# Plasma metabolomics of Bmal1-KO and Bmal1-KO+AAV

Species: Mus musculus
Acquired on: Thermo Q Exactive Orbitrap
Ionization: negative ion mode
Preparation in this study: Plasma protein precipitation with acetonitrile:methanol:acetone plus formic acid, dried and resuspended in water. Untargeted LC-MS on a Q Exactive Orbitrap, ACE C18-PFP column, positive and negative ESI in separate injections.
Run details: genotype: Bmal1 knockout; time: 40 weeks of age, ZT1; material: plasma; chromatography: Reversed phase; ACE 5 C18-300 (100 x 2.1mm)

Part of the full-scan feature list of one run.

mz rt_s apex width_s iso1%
178.977 39 5.5e5 1 -
554.868 39 4.7e5 1 26
538.891 39 4.6e5 1 31
622.855 39 3.0e5 1 -
206.972 39 2.2e5 1 -
570.846 39 1.5e5 1 -
216.938 39 1.2e5 1 -
608.878 39 9.8e4 1 -
638.832 39 9.8e4 1 -
145.098 39 7.7e4 1 -
440.888 39 7.1e5 1 -
476.920 39 5.9e5 1 34
508.875 39 5.0e5 1 9
544.908 39 4.4e5 1 33
576.862 39 4.2e5 1 -
690.842 39 1.8e5 1 -
224.950 39 7.8e4 1 -
246.935 39 7.8e4 1 -
628.872 40 4.8e5 1 30
696.860 40 3.3e5 1 -
644.849 40 2.9e5 1 -
612.895 40 2.9e5 1 40
764.847 40 2.4e5 1 27
712.837 40 2.1e5 1 -
157.011 40 1.9e5 3 -
680.882 40 1.6e5 1 39
780.823 40 1.4e5 1 -
748.871 40 1.1e5 1 -
352.912 40 9.9e4 1 -
832.834 40 1.8e5 1 -
848.811 40 1.2e5 1 -
778.855 40 7.8e4 1 63
718.854 40 6.8e5 2 -
786.841 40 5.8e5 2 19
702.877 40 5.1e5 2 27
110.970 40 4.3e5 1 -
770.864 40 3.0e5 2 25
922.816 40 2.5e5 1 28
598.854 40 2.5e5 2 -
838.853 40 2.3e5 1 22
462.879 40 1.8e5 2 -
312.943 40 1.8e5 1 -
394.891 40 1.6e5 3 -
906.840 40 1.2e5 1 -
990.804 40 1.2e5 2 -
900.820 40 9.4e4 2 -
812.847 40 9.2e4 1 -
846.842 40 9.1e4 1 -
880.833 40 8.7e4 1 -
883.841 40 8.1e4 1 -
268.952 40 8.0e4 2 -
820.834 40 7.9e4 1 -
156.975 40 5.6e5 3 -
854.828 40 3.6e5 2 26
666.841 40 2.0e5 2 -
857.837 40 2.0e5 2 46
734.828 40 1.8e5 2 -
100.985 40 9.8e4 2 -
246.945 40 4.1e5 2 -
530.866 40 2.6e5 2 -
789.849 40 2.1e5 2 39
721.863 40 1.7e5 3 37
802.815 40 1.5e5 2 -
870.804 40 1.3e5 2 -
959.818 40 1.3e5 2 -
849.849 40 1.1e5 2 -
815.854 40 1.1e5 2 -
938.792 40 8.5e4 2 -
917.834 40 8.5e4 2 -
553.022 40 8.3e4 2 -
823.844 41 2.2e5 2 -
797.838 41 1.6e5 2 -
831.831 41 1.5e5 2 -
925.826 41 1.5e5 2 -
759.367 41 1.4e5 2 -
763.842 41 1.4e5 2 -
781.862 41 1.3e5 2 -
933.810 41 1.2e5 2 -
518.891 41 1.2e5 2 -
824.346 41 9.4e4 1 -
790.349 41 8.6e4 1 94
687.869 41 7.9e4 1 -
926.324 41 7.9e4 1 94
224.962 41 7.8e4 2 -
894.846 41 2.4e5 2 25
891.830 41 1.8e5 2 -
899.818 41 1.5e5 2 -
827.355 41 1.2e5 2 -
895.344 41 9.1e4 2 67
755.856 41 1.7e5 2 -
865.824 41 1.5e5 2 -
729.850 41 1.0e5 2 -
873.810 41 9.3e4 2 -
448.892 41 8.7e4 1 -
834.840 41 5.4e5 2 26
314.932 41 4.8e5 2 -
758.869 41 4.1e5 2 13
698.864 41 3.1e5 2 22
884.809 41 2.1e5 1 -
996.819 41 2.0e5 2 -
